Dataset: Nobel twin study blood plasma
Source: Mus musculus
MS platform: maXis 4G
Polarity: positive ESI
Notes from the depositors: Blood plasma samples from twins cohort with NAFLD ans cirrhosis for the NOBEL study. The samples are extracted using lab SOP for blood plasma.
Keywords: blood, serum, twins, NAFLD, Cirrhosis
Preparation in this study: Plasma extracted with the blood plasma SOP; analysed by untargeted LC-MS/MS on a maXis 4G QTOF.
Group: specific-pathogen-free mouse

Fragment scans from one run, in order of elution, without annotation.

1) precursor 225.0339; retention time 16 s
strong (>30%): 104.992
medium (5-30%): 105.998 116.992 135.005 165.012 166.083
weak (<5%): 93.042 96.924 106.997 112.899 117.994 123.004 132.989 152.070 164.055 167.076 171.001 180.909 181.960 183.023 185.040 207.028

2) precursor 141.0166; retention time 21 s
strong (>30%): 141.016
medium (5-30%): 96.078 123.058
weak (<5%): 80.946 81.046 83.022 114.019 123.079 124.939

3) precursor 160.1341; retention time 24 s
strong (>30%): 160.134
medium (5-30%): 101.059
weak (<5%): 81.016 83.049 84.054 96.075 102.094 103.038 111.044 116.048 120.069 120.969 128.981

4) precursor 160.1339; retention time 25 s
strong (>30%): 160.134
medium (5-30%): 101.062
weak (<5%): 83.051 84.079 85.025 98.063 103.039 128.024 128.956 131.068 141.014 141.959 142.086 155.113 158.092 158.121

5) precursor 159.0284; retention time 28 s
strong (>30%): 159.028
medium (5-30%): 115.943
weak (<5%): 84.072 97.062 101.060 113.024 131.971 141.013 142.018

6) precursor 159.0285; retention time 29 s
strong (>30%): 159.029
medium (5-30%): 113.012 113.072 136.011 156.017
weak (<5%): 84.081 85.028 97.969 99.046 123.118 141.091

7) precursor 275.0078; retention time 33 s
strong (>30%): 156.981 174.991 193.002
medium (5-30%): 86.098 102.030 110.977 120.968 123.054 128.982 130.054 132.104 138.971 142.935 174.957 175.989 199.086 207.022 211.008 231.931 253.976 258.134 275.008

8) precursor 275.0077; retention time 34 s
strong (>30%): 132.105 156.981 174.993
medium (5-30%): 130.054 131.050 136.066 138.966 142.990 159.030 161.960 172.949 174.940 178.036 192.999 194.004 195.037 200.084 211.014 217.950 232.976 256.946 256.999

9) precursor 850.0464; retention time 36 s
strong (>30%): 808.002
medium (5-30%): 132.102 175.985 182.082 185.945 204.068 267.064 317.930 675.977 809.005 850.052
weak (<5%): 154.083 162.964 216.960 222.038 245.933 362.033 370.970 391.943 469.961 613.158 656.016

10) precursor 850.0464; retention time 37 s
strong (>30%): 807.998
medium (5-30%): 132.101 182.081 245.937 267.064 299.925 523.956 809.000 850.047
weak (<5%): 113.034 138.045 147.053 162.963 227.927 319.930 333.967 422.034 543.951 574.016 613.161 695.982 810.001

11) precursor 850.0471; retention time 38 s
strong (>30%): 808.002
medium (5-30%): 137.046 212.917 215.969 245.932 267.056 319.935 431.952 651.107 675.987 808.994 850.052
weak (<5%): 152.986 182.972 193.013 228.912 248.921 269.086 451.956 460.990 657.117 810.010

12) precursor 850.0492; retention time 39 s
strong (>30%): 808.001
medium (5-30%): 267.061 809.008 850.047
weak (<5%): 132.104 137.045 147.119 182.079 185.947 245.936 248.917 266.923 290.989 299.921 337.945 376.843 451.948 509.018 523.942 675.977 740.897 810.029

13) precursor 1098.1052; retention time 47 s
strong (>30%): 160.076 177.103
medium (5-30%): 161.080 178.106
weak (<5%): 132.080 162.082 922.008 923.016

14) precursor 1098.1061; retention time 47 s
strong (>30%): 160.076 177.103
medium (5-30%): 161.080
weak (<5%): 132.082 159.071 160.109 162.080 178.106 922.015

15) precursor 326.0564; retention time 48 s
strong (>30%): 137.048 204.977 326.058
medium (5-30%): 81.069 112.059 177.017 178.103 185.002 195.089 207.966 215.972 219.027 230.083 248.947 253.024 256.093 259.131 265.000 267.063 272.031 312.052 317.056

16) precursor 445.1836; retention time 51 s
strong (>30%): 137.046 160.076 177.106
medium (5-30%): 85.068 86.095 119.034 123.061 136.064 140.053 178.102 211.044 214.962 220.997 224.937 226.954 228.066 250.954 289.935 300.949 308.094 343.198 375.075

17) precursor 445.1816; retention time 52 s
strong (>30%): 137.047 160.074 177.103
medium (5-30%): 138.050 155.032 159.028 161.077 198.915 201.050 211.012 247.102 269.087 272.129 284.037 294.163 326.051 331.033 333.039 353.021 353.048 371.056 400.003

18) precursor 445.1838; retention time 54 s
strong (>30%): 137.046 160.076
medium (5-30%): 177.102 253.975 269.089
weak (<5%): 132.081 132.103 138.047 159.063 170.911 175.991 209.976 213.008 220.886 267.003 272.958 292.065 307.078 318.054 354.009 357.024 371.066

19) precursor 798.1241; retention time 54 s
strong (>30%): 160.076 177.105
medium (5-30%): 161.077 622.037
weak (<5%): 132.083 137.044 143.929 144.080 148.076 165.028 178.103 203.049 267.941 350.869 407.103 513.056 530.878 570.838 623.032 716.930 771.063 773.077

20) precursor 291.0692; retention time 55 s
strong (>30%): 159.029 160.026 291.068
medium (5-30%): 118.082 127.023 129.970 134.105 138.973 147.028 162.011 173.021 175.029 178.013 180.898 183.082 190.001 200.042 236.047 252.920 263.122 274.060 275.168

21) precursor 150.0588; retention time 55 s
strong (>30%): 84.960
medium (5-30%): 85.963 88.012 102.058 102.969 103.041 104.053 110.978 112.038 115.043 121.101 122.021 123.079 128.025 129.022 130.067 130.965 133.039 138.993
weak (<5%): 105.961 132.005

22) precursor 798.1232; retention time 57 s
strong (>30%): 160.076 177.104
medium (5-30%): 131.053 133.053 137.048 161.079 178.104 307.066 344.858 415.052 566.947 609.489 622.032
weak (<5%): 139.050 142.071 153.033 158.998 269.088 306.101 316.993 447.269 466.042

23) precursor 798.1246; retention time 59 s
strong (>30%): 160.077 177.104
medium (5-30%): 161.081 622.023 623.025
weak (<5%): 103.057 117.060 137.046 159.066 159.961 164.962 203.056 228.973 307.070 336.805 395.977 415.969 439.904 450.923 666.086 698.051 766.169

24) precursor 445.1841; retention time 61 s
strong (>30%): 137.046 160.077
medium (5-30%): 161.079 177.103 269.089
weak (<5%): 115.057 119.035 132.099 138.048 139.048 158.040 178.109 184.031 204.053 245.024 266.006 288.988 331.040 338.978 353.019 381.971 383.333

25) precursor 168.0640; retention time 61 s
strong (>30%): 84.961 168.067
medium (5-30%): 99.081 102.975 105.957 109.062 120.085 122.903 125.051 128.987 130.966 144.001 150.974 151.943

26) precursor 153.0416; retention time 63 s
strong (>30%): 153.041
medium (5-30%): 78.997 106.996 110.032 126.047 135.030 136.017 136.037 146.998
weak (<5%): 90.896 97.007 99.004 110.972 124.999 125.099 135.948

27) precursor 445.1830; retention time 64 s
strong (>30%): 137.047 160.076
medium (5-30%): 138.048 161.079 177.103 269.088
weak (<5%): 115.054 120.086 130.063 143.075 161.998 166.088 175.985 178.110 181.007 192.997 216.058 224.986 239.008 269.042 371.048 372.014

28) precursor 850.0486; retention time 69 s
strong (>30%): 808.002
medium (5-30%): 137.050 175.989 228.914 246.919 291.071 299.929 328.007 675.980 693.982 807.926 809.025 850.044
weak (<5%): 152.049 252.978 277.960 284.106 306.950 391.936 396.016 758.017 810.014

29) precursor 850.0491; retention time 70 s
strong (>30%): 807.999
medium (5-30%): 227.928 228.912 319.932 563.982 583.972 675.983 809.002 850.048
weak (<5%): 138.051 151.954 168.065 210.924 237.983 245.939 246.923 269.086 272.079 317.159 352.090 357.960 359.940

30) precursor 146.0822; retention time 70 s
strong (>30%): 76.040
medium (5-30%): 85.027 127.037 128.071 146.084
weak (<5%): 77.041 99.042 100.080 100.969 106.943 110.977 111.941 117.072 128.956 129.089 130.051 131.071

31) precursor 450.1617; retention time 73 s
strong (>30%): 153.041
medium (5-30%): 115.037 120.083 133.049 146.079 154.025 166.086 167.091 285.089 385.878
weak (<5%): 136.019 144.962 175.028 190.988 222.019 290.964 333.956 341.012 356.872 370.011 370.420 435.922

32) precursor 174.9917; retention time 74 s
strong (>30%): 84.961 146.995
medium (5-30%): 100.989 110.014 113.037 118.073 128.987 146.119 147.031 150.040 160.074 163.003 165.009 166.989 174.994

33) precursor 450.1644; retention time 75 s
strong (>30%): 153.042
medium (5-30%): 85.033 120.084 131.045 133.050 154.044 166.087 188.917 285.083
weak (<5%): 97.028 107.053 145.051 196.946 255.165 268.992 279.103 284.838 286.078 286.111 287.000 315.836 398.893

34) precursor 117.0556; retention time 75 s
strong (>30%): 88.077 115.076

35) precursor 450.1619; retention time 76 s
strong (>30%): 153.042 285.085
medium (5-30%): 133.050 134.051 136.013 136.056 154.045 166.092 207.942 305.096
weak (<5%): 85.030 103.965 115.041 120.078 129.068 156.980 167.997 188.068 189.082 256.990 283.160 419.056

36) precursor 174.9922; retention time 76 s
strong (>30%): 84.961 100.994 128.024 128.990 146.995 160.078
medium (5-30%): 86.955 102.967 110.978 126.954 128.106 128.947 130.971 139.001 146.953 147.018 148.106 153.958 157.015 165.008 172.851 174.992

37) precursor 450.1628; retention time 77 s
strong (>30%): 153.042
medium (5-30%): 85.101 97.030 103.037 120.083 124.077 133.050 136.018 154.024 166.088 190.037 218.846 260.994 285.085 286.077 286.113 308.067 324.025 333.016 356.892 375.994 377.876

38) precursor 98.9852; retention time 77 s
strong (>30%): 98.985
medium (5-30%): 80.975

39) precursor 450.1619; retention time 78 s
strong (>30%): 153.043
medium (5-30%): 110.043 116.044 120.081 126.090 136.012 137.048 155.051 166.090 188.961 199.073 212.927 220.032 228.979 285.081 297.029 304.924 326.054 340.991 341.244 393.315 437.656

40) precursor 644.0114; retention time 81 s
strong (>30%): 644.010
medium (5-30%): 113.988 153.037 166.088 190.074 204.037 261.036 307.071 311.034 359.443 365.952 386.003 410.900 450.969 451.800 455.030 478.454 483.841 507.812 517.917 529.134 547.068

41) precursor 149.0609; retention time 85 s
strong (>30%): 84.961
medium (5-30%): 126.967 130.963 132.003 149.061
weak (<5%): 87.046 107.049 129.948 130.038 131.052

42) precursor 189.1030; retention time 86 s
strong (>30%): 162.094 189.102
medium (5-30%): 97.968 98.987 99.028 113.962 114.931 116.953 130.957 131.960 131.975 136.949 141.966 143.960 144.940 144.961 147.095 148.977 159.965 170.913 171.102 183.022

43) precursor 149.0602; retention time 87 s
strong (>30%): 84.961
medium (5-30%): 75.026 85.963 102.972 103.955 105.964 112.991 129.957 130.051 130.968 131.051 131.960 149.062

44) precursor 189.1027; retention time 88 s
strong (>30%): 84.961 86.098 162.971 189.102
medium (5-30%): 97.971 108.956 113.966 122.013 131.000 141.956 143.004 144.000 145.000 145.070 146.058 146.942 147.071 159.962 160.090 162.089 163.089 187.077

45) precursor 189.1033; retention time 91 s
strong (>30%): 189.104
medium (5-30%): 84.047 84.961 100.994 113.967 121.964 125.986 141.957 144.000 159.969 162.011 162.093 162.967 172.031 174.079 182.964
weak (<5%): 81.037 84.079 97.943 165.009 172.070 179.944

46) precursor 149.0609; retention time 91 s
strong (>30%): 84.961
medium (5-30%): 85.094 85.950 102.970 104.008 117.029 125.986 128.022 129.963 130.966 131.055 133.002 136.968 149.061
weak (<5%): 105.030

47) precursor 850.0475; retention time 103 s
strong (>30%): 807.998
medium (5-30%): 285.084 319.932 411.942 675.983 808.998 850.052
weak (<5%): 124.005 175.990 234.959 245.936 246.927 254.985 256.966 307.062 310.871 317.935 451.950 472.964 476.369 493.932 627.292

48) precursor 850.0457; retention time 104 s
strong (>30%): 807.997
medium (5-30%): 153.041 232.922 245.938 276.973 285.085 298.918 307.068 319.938 359.949 445.833 543.955 675.999 762.873 809.009
weak (<5%): 179.979 208.915 236.966 250.916 428.338 642.629 695.990

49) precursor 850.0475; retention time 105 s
strong (>30%): 807.997
medium (5-30%): 212.922 236.960 245.937 299.928 431.942 561.526 563.979 675.991 809.007 850.042
weak (<5%): 139.989 217.906 222.959 223.974 247.932 259.944 358.900 391.947 538.961 796.900 842.724

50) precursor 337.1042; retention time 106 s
strong (>30%): 160.076 337.104
medium (5-30%): 85.069 98.983 136.929 139.005 154.045 161.070 174.075 189.009 222.976 233.130 251.889 255.041 261.156 266.952 291.908 311.109 321.146 322.128 326.960 331.241

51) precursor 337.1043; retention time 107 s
strong (>30%): 160.074 337.103
medium (5-30%): 97.945 121.100 123.043 148.076 161.983 165.164 171.938 175.017 192.983 206.162 219.995 231.029 237.010 249.032 264.860 266.020 276.941 277.168 292.062 333.159

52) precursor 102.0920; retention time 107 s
strong (>30%): 84.962 102.092
medium (5-30%): 79.020 88.023
weak (<5%): 86.068

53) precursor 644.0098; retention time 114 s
strong (>30%): 644.008
medium (5-30%): 115.038 123.080 132.027 136.044 168.949 197.012 200.914 260.852 266.849 296.953 344.087 369.891 405.911 412.449 413.096 414.039 424.718 446.037 523.092 525.254 546.734

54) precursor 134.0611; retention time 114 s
strong (>30%): 115.040 134.062
medium (5-30%): 93.072 106.061 114.029 125.005

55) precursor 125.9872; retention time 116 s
strong (>30%): 84.961
medium (5-30%): 80.993 82.065 99.003 99.046 102.972 106.944 108.991 116.001
weak (<5%): 120.966

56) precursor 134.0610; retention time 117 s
strong (>30%): 134.062
medium (5-30%): 88.953 92.992 93.024 105.038 105.080 115.040 120.030 131.014
weak (<5%): 106.064

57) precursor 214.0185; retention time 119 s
strong (>30%): 134.062
medium (5-30%): 84.959 98.957 102.909 106.063 113.093 119.013 120.009 125.098 125.986 126.057 135.063 143.996 154.938 162.016 168.925 177.029 193.000 195.062 211.015

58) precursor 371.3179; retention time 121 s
strong (>30%): 129.055 341.233
medium (5-30%): 101.057 130.052 172.953 211.008 230.980 254.944 260.195 267.915 270.933 278.109 280.989 287.075 298.944 299.004 301.066 313.194 323.224 326.064 333.176 361.091

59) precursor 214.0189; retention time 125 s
strong (>30%): 134.060
medium (5-30%): 84.960 135.063 153.057 165.007 173.092 174.993 178.980 194.909 196.125 197.102
weak (<5%): 98.984 115.952 116.070 118.921 154.088 214.016

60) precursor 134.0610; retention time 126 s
strong (>30%): 134.060
medium (5-30%): 103.995 106.066 110.018 115.944 116.070 119.034 128.021 132.045
weak (<5%): 118.837

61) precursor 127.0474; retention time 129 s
strong (>30%): 84.960
medium (5-30%): 84.044 85.029 99.002 99.046 108.991 109.073 120.982
weak (<5%): 85.962 109.039

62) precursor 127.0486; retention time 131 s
strong (>30%): 84.960 127.050
medium (5-30%): 80.939 99.004 99.043 101.018 102.970 119.003
weak (<5%): 80.988 81.037 83.018 85.067 86.957 97.005 97.035 107.916 109.030 110.973 113.029

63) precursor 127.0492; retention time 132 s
strong (>30%): 84.961 102.970 127.048
medium (5-30%): 80.996 84.045 88.023 93.021 97.989 99.002 99.044 110.059
